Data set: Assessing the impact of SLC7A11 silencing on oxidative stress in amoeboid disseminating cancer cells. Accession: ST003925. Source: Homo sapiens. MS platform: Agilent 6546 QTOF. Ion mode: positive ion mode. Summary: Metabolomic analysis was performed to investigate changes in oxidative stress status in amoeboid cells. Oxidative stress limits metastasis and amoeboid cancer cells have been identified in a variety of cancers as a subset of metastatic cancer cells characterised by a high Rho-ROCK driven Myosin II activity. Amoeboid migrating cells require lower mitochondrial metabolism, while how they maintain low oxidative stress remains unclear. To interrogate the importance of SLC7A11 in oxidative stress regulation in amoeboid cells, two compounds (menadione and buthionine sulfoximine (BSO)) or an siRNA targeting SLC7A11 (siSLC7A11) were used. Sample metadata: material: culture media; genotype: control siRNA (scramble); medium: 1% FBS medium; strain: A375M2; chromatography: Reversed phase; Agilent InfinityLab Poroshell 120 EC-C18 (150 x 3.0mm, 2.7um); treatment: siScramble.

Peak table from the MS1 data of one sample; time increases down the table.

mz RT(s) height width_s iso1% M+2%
280.090 190 2.6e4 5 - -
221.017 190 1.3e4 4 - -
200.039 190 1.0e4 4 - -
197.099 191 1.4e4 4 - -
359.089 191 1.0e4 4 - -
207.013 191 7.3e3 5 - -
451.118 191 5.7e3 5 - -
164.028 192 3.2e4 4 - -
175.118 192 2.1e4 6 7 -
130.097 192 8.0e3 6 - -
261.086 193 2.9e4 7 14 -
169.057 193 1.1e4 12 - -
116.070 193 7.7e3 7 - -
239.104 194 6.9e3 6 - -
205.067 197 2.2e4 10 10 -
263.144 198 1.3e4 6 14 -
176.090 198 6.9e3 8 - -
685.278 199 2.4e4 7 34 17
510.194 199 1.2e4 6 26 -
271.963 199 5.8e3 18 - -
707.260 200 1.0e4 7 35 13
192.023 200 5.8e3 16 - -
204.064 200 5.3e3 12 - -
261.010 201 5.3e3 12 - -
137.070 202 3.2e4 6 9 -
219.025 202 1.1e4 16 - -
214.005 202 1.1e4 19 - -
354.075 202 7.2e3 7 - -
312.951 202 6.8e3 14 - -
435.055 202 5.7e3 16 25 45
103.038 203 1.4e4 6 - -
102.091 203 1.3e4 6 - -
138.906 203 6.4e3 14 - -
332.094 203 6.2e3 7 - -
265.110 204 2.7e4 7 18 7
112.021 204 1.6e4 8 - -
126.036 204 1.4e4 10 - -
181.032 204 1.0e4 5 - -
224.084 204 6.9e3 6 - -
203.014 205 2.3e4 6 10 -
